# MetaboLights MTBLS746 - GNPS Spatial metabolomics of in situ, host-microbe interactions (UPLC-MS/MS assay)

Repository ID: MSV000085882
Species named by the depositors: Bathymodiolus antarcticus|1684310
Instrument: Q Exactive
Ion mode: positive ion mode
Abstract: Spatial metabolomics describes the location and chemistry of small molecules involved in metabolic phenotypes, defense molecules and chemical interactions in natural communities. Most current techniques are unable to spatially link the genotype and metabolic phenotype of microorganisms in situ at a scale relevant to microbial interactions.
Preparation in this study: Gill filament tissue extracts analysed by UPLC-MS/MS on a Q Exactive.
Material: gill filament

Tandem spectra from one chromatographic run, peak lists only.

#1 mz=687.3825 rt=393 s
strong (>30%): 110.0716 181.1084 209.1032 354.1555 372.1663
medium (5-30%): 485.2502
weak (<5%): 70.0659 86.0970 348.1925 457.2566

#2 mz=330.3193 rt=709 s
strong (>30%): 98.9847 269.2668
medium (5-30%): 268.2634
weak (<5%): 116.9950 174.9922 176.9893 330.3191

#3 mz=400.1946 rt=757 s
strong (>30%): 163.9810 280.2633 400.1950
medium (5-30%): 146.9545
weak (<5%): 302.2449

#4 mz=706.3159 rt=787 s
strong (>30%): 155.0814 208.0095 278.0625 296.0729 313.2732
medium (5-30%): 72.0451 141.9990 225.0360 279.0464
weak (<5%): 207.0257

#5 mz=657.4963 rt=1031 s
strong (>30%): 276.2319 514.4614
medium (5-30%): 532.4720
weak (<5%): 99.0808 162.1274

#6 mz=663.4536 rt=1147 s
strong (>30%): 439.2031 495.2655
medium (5-30%): 57.0707 383.1401 551.3283

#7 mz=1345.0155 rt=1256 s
strong (>30%): 262.2527 514.4979 532.5084
medium (5-30%): 294.2788 547.4716
weak (<5%): 270.2788

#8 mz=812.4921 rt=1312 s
strong (>30%): 86.0970 146.9818 549.4875 571.4692
medium (5-30%): 184.0733 262.0506 263.0526 264.0456 695.4619
weak (<5%): 439.2208

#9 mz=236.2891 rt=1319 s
strong (>30%): 57.0707 159.0651 179.1064 180.1101
medium (5-30%): 80.9484 120.0559 135.1166 144.9481 162.9510 218.1984

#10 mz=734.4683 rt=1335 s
strong (>30%): 184.0733 734.4694
medium (5-30%): 167.9797 185.0767 185.9902 186.0775 413.2060 415.2216 478.2302 480.2459

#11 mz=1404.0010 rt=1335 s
strong (>30%): 313.2730 549.4869 573.4863
medium (5-30%): 164.0081 237.2209 239.2366 550.4902 572.4719
weak (<5%): 109.1014 177.1636

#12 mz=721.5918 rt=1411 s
strong (>30%): 148.0132 184.0731 596.5365 614.5465
medium (5-30%): 130.0028 185.0765
weak (<5%): 86.0969 101.9718 556.5438

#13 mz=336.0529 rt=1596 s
strong (>30%): 69.0707 81.0706 93.0703 95.0859 107.0859 109.1015 177.0434

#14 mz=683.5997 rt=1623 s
strong (>30%): 55.0187 89.0061 115.0214 143.0161
medium (5-30%): 73.0291
weak (<5%): 57.0707 71.0862 85.1017 161.0266 223.0634

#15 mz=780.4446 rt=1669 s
strong (>30%): 80.9484 196.8652 254.8237 256.8207 314.7793 372.7375
medium (5-30%): 198.8623 312.7818 370.7399 430.6969

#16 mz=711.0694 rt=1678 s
strong (>30%): 177.0436 179.0406 283.0500 285.0468 338.0500
medium (5-30%): 88.0641 232.0432 287.0439 336.0521 340.0478

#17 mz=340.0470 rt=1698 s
strong (>30%): 57.0707 71.0377 88.0148 90.0554 95.0860 135.1174 147.0459 179.0408 181.0369 225.9667

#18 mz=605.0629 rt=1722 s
strong (>30%): 80.9484 93.0371 177.0437 179.0406 196.8653 254.8233 256.8208
medium (5-30%): 75.0266 82.9455 198.8626

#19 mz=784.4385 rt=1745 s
strong (>30%): 80.9484 82.9455 184.0734 198.8621 254.8237 256.8206 258.8176 374.7341
medium (5-30%): 314.7791 316.7760

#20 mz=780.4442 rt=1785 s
strong (>30%): 80.9484 196.8652 198.8621 254.8235 256.8206 314.7787 372.7376
medium (5-30%): 258.8175 312.7814 370.7400

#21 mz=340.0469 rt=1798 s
strong (>30%): 71.0861 73.0346 101.0601 108.8875 133.1659 143.0971 179.0406 181.0378 295.6971 321.9788

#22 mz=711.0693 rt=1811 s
strong (>30%): 177.0434 179.0405 283.0499 285.0466 338.0500
medium (5-30%): 71.0377 88.0641 287.0442 336.0526 340.0472

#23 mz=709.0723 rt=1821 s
strong (>30%): 177.0434 283.0496
medium (5-30%): 71.0377 88.0642 179.0406 254.0933 285.0467 336.0530 338.0498 495.2669

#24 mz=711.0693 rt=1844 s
strong (>30%): 177.0436 179.0405 283.0497 285.0470 336.0529 338.0502
medium (5-30%): 71.0378 88.0641 287.0441 340.0472

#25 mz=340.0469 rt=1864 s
strong (>30%): 85.0292 85.1047 95.0859 111.0451 142.1006 174.0327 179.0407 291.2888 294.0144

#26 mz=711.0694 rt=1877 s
strong (>30%): 177.0435 179.0404 283.0496 285.0466 338.0493
medium (5-30%): 71.0377 88.0641 287.0443 336.0535 340.0473

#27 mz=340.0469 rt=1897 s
strong (>30%): 54.0200 71.0863 74.0521 88.0639 90.1260 95.0860 113.8818 134.0540 179.0405 310.7482

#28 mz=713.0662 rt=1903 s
strong (>30%): 177.0436 179.0405 285.0470 287.0443 338.0497 340.0466
medium (5-30%): 71.0377 181.0376 283.0497 336.0525

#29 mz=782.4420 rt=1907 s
strong (>30%): 80.9484 198.8622 254.8237 256.8206 258.8174 314.7791 372.7380
medium (5-30%): 82.9454 196.8651 374.7344

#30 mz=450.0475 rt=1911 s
strong (>30%): 57.0707 96.1149 109.1016 177.0433 179.0410 181.0375 314.6640 380.6827 382.8085 411.3065

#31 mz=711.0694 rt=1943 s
strong (>30%): 177.0436 179.0407 283.0494 285.0470 336.0523 338.0501
medium (5-30%): 88.0640 230.0461 287.0441 340.0474

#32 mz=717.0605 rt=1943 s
strong (>30%): 179.0406 181.0376 184.0734 287.0441 340.0473 342.0446
medium (5-30%): 123.0243 177.0434 285.0467 289.0411

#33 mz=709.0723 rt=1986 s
strong (>30%): 177.0435 283.0498 285.0469 336.0529 338.0493
medium (5-30%): 72.9045 88.0641 179.0407 308.0872 393.9340

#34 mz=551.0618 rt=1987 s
strong (>30%): 383.1403 439.2030 495.2656
medium (5-30%): 57.0707 80.9484 198.8621 327.0780
weak (<5%): 82.9455 93.0370 107.0495

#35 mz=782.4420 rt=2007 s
strong (>30%): 80.9484 198.8622 254.8235 256.8205 258.8177 314.7788
medium (5-30%): 82.9455 196.8649 372.7374 374.7346

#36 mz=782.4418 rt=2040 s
strong (>30%): 80.9483 198.8619 254.8234 256.8205 258.8174 314.7788 372.7375
medium (5-30%): 196.8649 316.7759 374.7342

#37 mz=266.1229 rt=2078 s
strong (>30%): 156.9976 199.0443 241.0912
medium (5-30%): 142.9819 185.0290 197.0288 243.1072 266.1227
weak (<5%): 65.0765 225.0596

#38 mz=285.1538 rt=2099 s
strong (>30%): 116.9664 159.0130 241.0912
medium (5-30%): 66.9925 156.9975 199.0443 201.0599 243.1068
weak (<5%): 142.9820 197.0288

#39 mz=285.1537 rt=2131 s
strong (>30%): 116.9665 159.0132 241.0913
medium (5-30%): 156.9977 185.0290 197.0290 199.0444 201.0602 243.1072
weak (<5%): 142.9821

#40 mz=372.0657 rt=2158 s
strong (>30%): 73.0475 91.0579 285.0092 286.0094
medium (5-30%): 92.0573 96.8901 98.9847 174.9921 300.0625 356.0703
